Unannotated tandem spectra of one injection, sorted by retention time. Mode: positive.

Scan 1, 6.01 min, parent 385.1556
85.028(290) 144.105(228) 162.132(244) 225.153(311) 225.218(321)
239.126(249) 241.145(228) 242.155(244) 243.164(653) 243.753(275)
257.169(228) 259.150(285) 261.178(539) 263.920(228) 269.185(233)
279.183(332) 287.189(238) 287.236(347) 303.154(228) 323.229(238)
324.202(238) 327.259(233) 351.301(264) 365.176(233) 367.149(1000)
367.295(228) 368.157(347) 385.153(746)

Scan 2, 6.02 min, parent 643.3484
107.088(213) 128.116(171) 151.103(137) 170.079(232) 189.906(168)
229.086(113) 253.159(128) 253.214(1000) 255.219(125) 257.083(134)
289.133(140) 289.349(162) 291.192(137) 328.212(140) 331.187(168)
333.164(335) 333.234(122) 334.160(149) 337.106(165) 347.262(210)
366.134(113) 385.228(137) 424.106(131) 443.222(110) 456.257(201)
490.347(110) 565.366(140) 640.359(110)

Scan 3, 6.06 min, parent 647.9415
89.056(972) 134.093(667) 136.068(764) 140.069(833) 159.099(750)
177.111(681) 179.133(792) 199.127(639) 209.123(722) 273.238(681)
292.292(611) 292.758(930) 333.177(722) 335.163(916) 338.264(611)
353.192(708) 379.258(805) 381.255(583) 461.294(667) 481.273(1000)
483.776(681) 510.990(764) 530.271(639) 551.887(764) 560.367(694)
603.080(681) 628.413(653) 638.922(639)

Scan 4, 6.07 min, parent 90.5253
79.036(194) 88.023(1000)

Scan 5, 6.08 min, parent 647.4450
99.118(326) 133.084(319) 180.105(305) 189.125(482) 199.124(461)
201.092(475) 223.108(404) 229.216(333) 239.146(369) 253.213(390)
263.133(277) 284.055(347) 297.930(383) 325.169(312) 337.230(362)
338.279(589) 353.203(312) 394.282(418) 405.163(305) 409.134(383)
445.271(369) 610.351(390) 635.294(298) 638.942(433) 644.693(518)
645.349(369) 645.395(376) 647.439(1000)

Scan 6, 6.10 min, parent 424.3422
85.031(172) 97.102(167) 126.135(111) 139.074(114) 144.102(111)
145.102(104) 153.143(104) 162.112(143) 167.142(121) 222.227(155)
245.905(104) 263.120(160) 263.249(111) 267.153(174) 283.183(128)
288.177(114) 297.210(148) 298.270(126) 301.102(128) 335.233(116)
342.077(194) 344.866(136) 365.123(138) 365.271(140) 371.249(123)
387.158(111) 402.675(165) 424.342(1000)

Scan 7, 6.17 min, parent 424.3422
85.029(181) 92.080(12) 101.057(51) 135.112(35) 151.145(71)
167.108(114) 169.059(67) 187.149(83) 247.135(83) 282.279(98)
291.151(94) 303.161(65) 305.203(130) 322.313(100) 322.940(49)
323.315(75) 324.317(83) 331.201(81) 365.133(73) 365.286(89)
388.238(89) 389.269(89) 409.271(91) 424.341(1000)

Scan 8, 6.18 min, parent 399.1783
85.030(101) 142.935(68) 146.961(91) 161.879(12) 202.770(149)
229.818(12) 231.001(77) 232.172(68) 237.224(77) 256.905(110)
258.248(106) 296.294(101) 298.277(87) 319.223(172) 319.676(97)
336.274(153) 336.909(75) 338.260(62) 339.179(126) 339.255(145)
339.292(128) 340.256(35) 340.733(60) 397.252(85) 399.178(1000)

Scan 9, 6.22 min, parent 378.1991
151.115(101) 228.124(130) 255.155(135) 274.870(110) 294.294(82)
297.239(1000) 298.253(135) 299.238(144) 301.223(110) 305.989(87)
316.952(152) 336.993(110) 338.275(107) 360.205(107) 367.211(180)
375.200(127)

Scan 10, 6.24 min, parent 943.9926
167.198(314) 171.061(314) 223.126(329) 235.897(657) 273.201(322)
339.179(400) 365.127(1000) 366.130(743) 369.974(322) 433.251(336)
443.197(300) 452.118(379) 455.938(300) 459.187(336) 501.191(364)
532.099(379) 537.090(493) 546.288(357) 547.283(357) 618.051(322)
648.170(400) 700.252(314) 785.409(322) 808.355(300) 827.211(300)
930.206(322) 942.005(293) 943.992(600)

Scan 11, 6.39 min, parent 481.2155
140.070(246) 143.109(242) 152.117(280) 190.005(233) 202.983(275)
226.153(191) 261.171(263) 277.897(186) 287.193(220) 301.109(203)
329.799(182) 331.210(182) 332.215(169) 339.168(165) 361.206(225)
365.138(208) 375.240(199) 394.010(174) 394.262(233) 399.301(225)
401.261(356) 419.265(212) 420.177(182) 431.288(225) 433.525(174)
443.289(174) 479.196(259) 481.211(1000)

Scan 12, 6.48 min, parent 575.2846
133.088(129) 195.061(73) 205.107(74) 240.086(57) 251.167(67)
260.130(63) 270.835(82) 274.155(91) 301.135(62) 319.289(103)
342.372(79) 371.164(64) 380.328(69) 387.229(77) 401.794(78)
415.253(67) 450.096(86) 455.337(90) 456.334(58) 458.366(77)
470.921(86) 495.323(59) 495.389(130) 496.956(59) 529.393(59)
538.340(67) 573.276(61) 575.284(1000)

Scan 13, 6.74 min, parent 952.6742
111.116(101) 131.069(113) 133.085(219) 169.191(128) 171.118(120)
177.116(99) 177.143(103) 213.217(107) 221.128(120) 258.248(85)
303.110(128) 320.220(126) 328.198(95) 333.306(163) 338.103(117)
341.008(103) 385.158(122) 409.271(97) 475.331(95) 627.422(120)
650.790(85) 662.255(109) 669.041(85) 772.361(132) 922.378(85)
928.316(103) 935.677(146) 952.674(1000)

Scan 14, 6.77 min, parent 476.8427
83.049(389) 89.062(511) 95.081(450) 133.083(855) 135.097(466)
146.092(443) 166.092(458) 177.114(664) 189.048(481) 190.040(473)
199.124(489) 200.237(435) 208.150(420) 216.056(450) 221.135(1000)
243.151(427) 250.210(573) 306.208(458) 358.773(405) 365.123(466)
377.175(420) 378.324(710) 397.240(389) 399.301(908) 416.231(496)
433.185(458) 456.172(420) 468.318(397)

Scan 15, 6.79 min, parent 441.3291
117.095(647) 149.128(706) 149.976(635) 151.096(670) 161.137(541)
168.110(1000) 175.126(577) 178.114(588) 188.100(812) 221.136(635)
232.132(788) 240.151(529) 243.145(694) 249.861(612) 251.237(577)
265.162(729) 289.157(718) 307.085(553) 310.302(565) 340.212(624)
348.716(541) 388.199(917) 391.193(612) 394.985(612) 432.271(588)
433.315(847) 439.235(670) 441.328(859)

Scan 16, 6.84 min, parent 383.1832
105.071(489) 142.940(420) 173.160(397) 220.084(237) 221.144(443)
338.794(366) 340.025(99) 348.794(275) 349.682(450) 355.216(336)
361.217(290) 363.309(351) 364.329(672) 381.158(351) 381.338(397)
381.375(321) 383.187(1000)

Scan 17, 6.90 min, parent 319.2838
89.060(1000) 127.146(259) 133.083(596) 142.093(422) 151.096(771)
152.100(259) 163.144(265) 169.197(277) 226.222(289) 251.025(181)
261.102(223) 304.152(229) 317.210(271) 319.279(536)

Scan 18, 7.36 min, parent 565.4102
125.136(335) 133.086(805) 135.006(335) 141.163(357) 177.111(805)
206.076(307) 230.158(374) 274.178(380) 276.157(380) 277.155(330)
283.730(402) 337.095(296) 361.678(296) 380.258(385) 406.288(324)
450.270(397) 458.812(441) 459.336(324) 461.264(318) 461.773(430)
465.281(324) 485.390(402) 504.829(408) 535.382(341) 548.883(318)
556.891(1000) 557.388(469) 557.895(324)

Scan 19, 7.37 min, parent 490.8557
85.104(542) 89.060(736) 102.067(473) 113.061(419) 117.093(403)
124.078(465) 131.069(465) 133.086(853) 141.163(1000) 146.093(597)
146.116(457) 155.179(442) 161.114(434) 177.114(426) 199.122(558)
221.140(674) 239.156(434) 250.846(426) 265.172(504) 306.236(504)
329.308(395) 350.283(721) 381.161(411) 393.749(434) 445.443(403)
460.304(542) 479.313(403) 489.120(411)

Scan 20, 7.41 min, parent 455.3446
83.084(375) 85.104(387) 87.042(650) 89.062(669) 111.118(444)
133.084(1000) 133.116(444) 140.071(413) 146.095(550) 155.103(456)
165.987(394) 177.110(656) 221.135(425) 232.126(425) 243.148(488)
276.155(413) 285.326(419) 287.183(500) 297.159(494) 326.299(444)
340.207(881) 351.202(825) 402.806(381) 436.327(438) 438.313(444)
439.355(406) 446.835(987) 449.312(700)

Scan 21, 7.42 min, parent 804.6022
117.088(152) 127.150(81) 133.086(256) 175.094(61) 177.112(176)
178.155(81) 219.138(60) 221.148(86) 223.150(62) 241.159(68)
265.169(69) 286.273(81) 299.198(67) 304.118(56) 309.187(70)
313.187(56) 313.219(64) 343.240(56) 353.144(61) 407.311(86)
459.226(69) 695.280(81) 710.956(74) 769.513(61) 787.585(81)
788.583(167) 795.689(57) 804.603(1000)

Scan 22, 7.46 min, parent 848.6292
107.974(140) 133.086(443) 207.102(160) 226.141(176) 285.289(143)
286.277(121) 299.927(137) 317.947(140) 339.164(140) 392.921(150)
420.760(140) 467.188(147) 471.080(130) 506.806(147) 515.272(137)
519.754(134) 567.046(173) 583.884(124) 675.959(130) 807.990(173)
808.029(251) 808.999(124) 832.613(124) 844.533(121) 845.628(124)
846.461(140) 846.539(127) 848.621(1000)

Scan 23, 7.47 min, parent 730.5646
97.104(567) 115.109(1000) 150.064(440) 165.087(343) 173.160(746)
195.139(328) 202.035(396) 226.102(403) 231.200(321) 257.103(388)
286.139(284) 299.294(485) 343.181(358) 361.731(321) 397.216(381)
415.233(328) 455.400(336) 474.057(343) 504.330(299) 515.362(463)
596.076(410) 633.437(291) 634.443(425) 712.303(336) 713.542(299)
728.796(336) 729.000(396) 730.559(694)

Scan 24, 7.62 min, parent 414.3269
90.976(76) 133.050(62) 205.942(41) 211.031(47) 213.170(66)
241.103(51) 245.273(40) 258.165(56) 262.073(36) 264.302(69)
275.892(62) 280.082(50) 301.140(53) 330.933(52) 333.771(70)
337.982(58) 361.300(40) 365.172(72) 377.294(40) 383.813(47)
388.747(80) 395.368(53) 411.909(47) 412.745(49) 414.326(1000)

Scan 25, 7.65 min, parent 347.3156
89.057(463) 107.070(435) 127.152(272) 133.083(742) 134.084(544)
150.974(292) 151.096(1000) 152.954(129) 153.096(211) 154.134(82)
172.951(116) 174.999(252) 179.181(265) 223.150(218) 233.011(265)
242.253(75) 245.989(299) 253.251(286) 286.122(320) 287.931(238)
288.154(279) 299.266(340) 313.289(292) 327.284(313) 331.294(449)
332.338(415) 345.239(367) 345.279(265)

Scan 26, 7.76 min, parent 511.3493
89.059(512) 102.063(536) 113.061(464) 117.091(568) 131.078(472)
133.086(768) 134.104(544) 144.071(520) 168.113(552) 173.173(520)
177.116(568) 199.121(1000) 232.135(456) 252.161(464) 254.148(464)
265.166(784) 286.180(544) 309.283(488) 314.303(488) 322.740(464)
344.766(520) 366.766(480) 411.301(480) 465.374(480) 466.393(520)
481.269(528) 504.455(472) 507.330(520)

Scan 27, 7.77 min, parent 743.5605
101.096(208) 115.110(406) 117.094(192) 120.109(192) 133.093(182)
135.043(227) 157.117(214) 159.139(192) 173.153(1000) 174.156(278)
175.136(307) 178.108(192) 204.151(240) 232.197(201) 233.168(323)
234.187(195) 252.186(179) 271.971(192) 291.216(355) 299.242(252)
327.767(323) 366.283(217) 423.816(185) 556.394(192) 643.513(182)
647.412(185) 674.528(176) 716.447(204)

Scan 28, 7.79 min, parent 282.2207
76.032(7) 80.943(49) 81.065(57) 90.978(70) 129.056(55)
134.096(144) 144.136(62) 179.139(51) 210.128(33) 224.143(61)
239.904(22) 240.875(54) 280.262(32) 282.221(1000)

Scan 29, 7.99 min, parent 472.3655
85.100(216) 89.073(303) 114.895(184) 133.087(220) 151.094(275)
161.129(262) 166.087(220) 200.955(193) 202.126(206) 227.045(243)
270.331(230) 289.150(257) 289.187(193) 323.251(257) 339.278(197)
341.218(294) 347.878(321) 366.762(252) 375.345(239) 384.749(211)
413.311(174) 416.246(234) 418.183(280) 441.855(197) 453.387(193)
469.369(193) 470.390(303) 472.368(1000)

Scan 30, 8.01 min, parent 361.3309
85.104(585) 89.061(774) 99.115(177) 105.035(317) 107.105(110)
133.066(390) 133.090(561) 133.992(274) 151.097(1000) 163.080(518)
164.082(311) 198.040(195) 226.949(598) 234.081(177) 311.248(268)
315.185(415) 321.085(281) 341.769(360) 351.845(329) 357.220(183)
359.195(293) 359.259(378) 361.335(512)

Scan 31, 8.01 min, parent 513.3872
95.048(481) 133.086(1000) 141.092(452) 142.084(504) 157.122(459)
177.118(755) 195.017(504) 199.119(771) 215.163(489) 232.141(771)
235.165(600) 243.127(622) 251.193(444) 265.162(741) 283.175(452)
296.183(526) 300.730(667) 340.201(452) 343.318(719) 366.153(481)
385.802(519) 392.749(489) 496.854(467) 502.871(489) 505.867(474)
507.348(481) 507.850(785) 508.351(533)

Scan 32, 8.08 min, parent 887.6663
108.072(113) 115.076(147) 115.111(334) 159.137(115) 173.154(1000)
174.156(141) 175.136(106) 189.154(189) 190.902(150) 191.160(139)
231.195(323) 233.178(98) 249.202(124) 250.207(98) 251.886(115)
289.238(106) 291.216(98) 303.917(100) 309.210(98) 348.301(106)
366.302(115) 405.328(113) 455.162(98) 465.351(106) 657.817(113)
788.605(124) 869.604(100) 887.660(165)

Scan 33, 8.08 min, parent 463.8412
81.030(309) 85.104(333) 101.097(304) 115.110(1000) 116.120(466)
117.035(299) 117.093(353) 118.091(284) 133.086(323) 145.122(314)
149.082(319) 173.154(961) 181.161(319) 185.139(407) 203.164(323)
214.153(309) 226.946(309) 231.198(529) 243.177(368) 269.714(274)
272.199(569) 272.702(632) 301.720(284) 323.133(358) 369.252(289)
405.256(279) 449.384(274) 452.840(294)

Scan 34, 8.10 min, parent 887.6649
97.104(123) 115.112(459) 116.113(88) 146.107(90) 147.912(105)
173.153(1000) 174.158(111) 231.200(346) 233.175(93) 249.207(220)
286.022(78) 289.239(103) 289.282(87) 325.177(96) 347.280(130)
410.342(78) 423.339(178) 455.111(75) 495.330(82) 521.420(75)
593.434(106) 596.527(81) 599.478(78) 658.480(76) 704.589(84)
713.551(85) 716.511(84) 745.425(82)

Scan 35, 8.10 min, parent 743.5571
101.093(274) 115.110(1000) 117.090(529) 124.087(210) 157.121(271)
159.135(216) 173.118(216) 173.154(723) 174.156(413) 175.134(687)
176.142(248) 214.155(448) 231.195(342) 233.177(416) 241.206(203)
243.175(539) 270.226(384) 315.093(206) 328.249(210) 347.275(210)
349.258(258) 381.313(219) 427.323(229) 472.859(239) 473.854(239)
483.368(229) 538.428(200) 601.500(197)

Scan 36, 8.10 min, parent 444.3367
75.042(336) 89.060(406) 101.095(378) 115.031(301) 115.111(678)
117.095(406) 127.106(301) 149.128(350) 161.122(399) 174.124(469)
174.153(336) 175.146(427) 176.131(301) 177.141(469) 184.890(566)
195.172(371) 219.133(399) 231.197(329) 238.896(329) 305.165(301)
314.825(336) 356.863(308) 358.073(301) 373.228(301) 428.371(336)
442.310(490) 442.370(322) 444.341(1000)

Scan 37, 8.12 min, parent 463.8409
77.062(198) 81.030(294) 101.094(412) 115.112(922) 116.113(204)
117.090(610) 157.123(192) 173.155(1000) 175.131(381) 175.165(245)
184.897(198) 185.134(347) 189.088(207) 214.154(653) 231.196(406)
233.178(430) 241.203(201) 249.209(241) 269.717(198) 272.202(306)
289.241(310) 291.229(223) 298.761(214) 347.276(201) 365.292(195)
371.250(201) 427.306(232) 453.375(235)

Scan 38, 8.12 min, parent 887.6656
99.083(148) 102.095(138) 115.111(507) 117.091(553) 141.170(163)
173.153(1000) 174.159(234) 189.153(231) 200.884(156) 231.195(460)
232.199(208) 233.172(382) 249.203(183) 289.235(480) 291.218(241)
295.198(146) 307.248(203) 347.285(246) 348.282(224) 349.267(163)
365.290(269) 405.323(143) 491.326(136) 542.377(151) 598.481(156)
779.483(171) 861.613(148) 887.670(299)

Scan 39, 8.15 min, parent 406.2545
97.069(16) 109.099(165) 145.970(16) 177.048(157) 196.109(126)
198.113(152) 206.922(110) 218.130(152) 224.122(68) 257.023(16)
257.167(16) 266.151(220) 270.929(123) 283.252(92) 300.795(105)
349.244(147) 367.261(144) 370.307(121) 386.228(129) 389.309(126)
389.367(144) 391.217(150) 391.304(144) 391.342(79) 393.083(87)
406.248(1000)

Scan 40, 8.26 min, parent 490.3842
97.067(271) 115.112(684) 116.117(322) 117.091(422) 144.074(276)
153.178(292) 157.117(296) 173.157(1000) 174.153(251) 175.129(317)
203.167(286) 214.151(327) 215.169(387) 226.955(241) 231.194(307)
233.178(261) 243.181(357) 261.196(251) 269.717(407) 271.728(246)
274.801(256) 289.231(382) 320.868(281) 344.161(332) 347.280(281)
365.285(598) 387.279(246) 453.343(261)

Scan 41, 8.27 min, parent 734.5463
89.057(400) 115.071(461) 115.114(446) 117.092(1000) 118.091(392)
159.134(323) 173.163(323) 174.156(369) 175.130(346) 176.135(415)
205.155(592) 218.912(408) 231.203(323) 244.859(477) 270.969(492)
282.900(400) 305.228(408) 359.093(377) 370.782(485) 385.248(362)
433.281(285) 458.315(315) 475.339(377) 508.683(500) 601.144(300)
713.503(415) 732.469(738) 732.531(623)

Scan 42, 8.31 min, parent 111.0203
75.306(51) 91.504(556) 97.007(581) 99.511(461) 100.624(205)
108.516(1000) 109.517(581) 111.024(530)

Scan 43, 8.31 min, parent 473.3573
87.023(198) 99.081(171) 101.091(164) 115.111(265) 117.089(1000)
122.036(154) 135.001(154) 137.102(201) 138.907(138) 149.133(198)
157.117(151) 165.092(205) 165.161(151) 173.152(171) 175.136(282)
189.156(141) 218.086(174) 233.172(161) 239.895(158) 250.141(174)
251.196(161) 289.211(144) 319.132(164) 349.255(181) 364.850(181)
367.265(148) 419.297(205) 471.328(265)

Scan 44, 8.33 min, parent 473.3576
80.911(190) 99.081(278) 115.112(585) 116.051(254) 117.091(1000)
118.094(542) 140.119(332) 157.102(283) 158.964(215) 173.118(288)
173.151(556) 173.176(210) 174.156(215) 175.132(595) 176.133(375)
184.073(278) 189.151(361) 195.153(293) 231.170(342) 233.174(390)
291.224(254) 349.256(458) 408.335(229) 410.801(307) 412.725(215)
417.326(215) 464.356(215) 471.329(176)

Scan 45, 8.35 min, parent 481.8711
81.030(206) 83.017(102) 87.048(126) 96.971(128) 101.098(173)
115.111(907) 116.114(195) 117.090(845) 117.115(108) 159.133(174)
173.154(1000) 174.153(156) 175.133(609) 176.137(129) 203.163(116)
214.156(149) 231.194(315) 232.194(138) 233.175(583) 234.178(105)
243.176(149) 249.203(174) 269.722(125) 298.742(120) 349.259(173)
405.318(201) 439.147(104) 479.349(128)

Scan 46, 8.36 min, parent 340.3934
105.031(118) 148.159(126) 195.025(143) 202.163(84) 202.887(112)
225.025(90) 236.982(126) 293.892(17) 294.352(160) 325.345(121)
340.393(1000)

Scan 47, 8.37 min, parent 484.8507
76.073(155) 81.032(228) 101.097(148) 108.084(151) 115.112(432)
117.090(713) 133.086(153) 140.070(146) 172.878(158) 173.153(1000)
174.151(187) 176.134(265) 185.132(350) 191.163(158) 212.173(180)
214.156(400) 231.192(238) 232.191(148) 233.175(386) 234.183(172)
285.239(277) 286.277(151) 291.215(274) 309.235(141) 384.909(146)
405.324(146) 417.330(216) 482.401(141)

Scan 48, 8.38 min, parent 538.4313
89.058(289) 133.084(319) 135.108(313) 181.129(241) 190.169(271)
201.149(313) 211.095(247) 212.147(271) 217.080(355) 252.297(331)
264.270(639) 284.266(361) 336.924(253) 357.224(289) 369.119(319)
423.296(271) 458.357(241) 468.796(355) 474.967(241) 493.401(319)
495.406(259) 501.432(313) 502.510(404) 521.436(458) 521.500(265)
535.411(380) 536.349(265) 538.437(1000)

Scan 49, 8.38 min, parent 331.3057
77.009(302) 93.038(355) 99.130(260) 117.070(254) 125.034(237)
149.063(562) 197.230(325) 207.133(266) 232.205(272) 249.152(213)
281.198(237) 291.229(302) 295.280(420) 313.293(266) 329.193(420)
329.219(231) 331.305(1000)

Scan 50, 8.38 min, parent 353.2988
154.159(293) 184.888(174) 201.970(179) 216.922(92) 226.946(217)
283.864(283) 295.093(342) 307.267(326) 310.849(277) 314.363(228)
314.822(163) 329.247(33) 331.882(288) 336.322(190) 353.302(1000)

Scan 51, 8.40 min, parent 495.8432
81.032(195) 89.060(219) 115.082(159) 115.113(363) 133.091(171)
157.107(207) 173.152(213) 173.176(165) 184.886(210) 185.136(225)
185.167(306) 209.127(159) 214.156(213) 215.160(204) 226.954(159)
234.206(165) 243.176(177) 268.146(168) 273.166(168) 277.199(192)
301.720(174) 316.117(192) 343.999(186) 353.301(165) 479.385(171)
484.857(174) 493.876(174) 495.837(1000)

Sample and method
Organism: Homo sapiens
Instrument: maXis
Study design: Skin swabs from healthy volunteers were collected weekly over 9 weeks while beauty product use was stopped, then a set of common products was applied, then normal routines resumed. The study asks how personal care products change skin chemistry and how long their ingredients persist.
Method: C18 positive ESI, maXis Q-TOF
Treatment: personal products resumed
Clinical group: healthy
Time: week 8
Material: skin swab, Armpit
Study: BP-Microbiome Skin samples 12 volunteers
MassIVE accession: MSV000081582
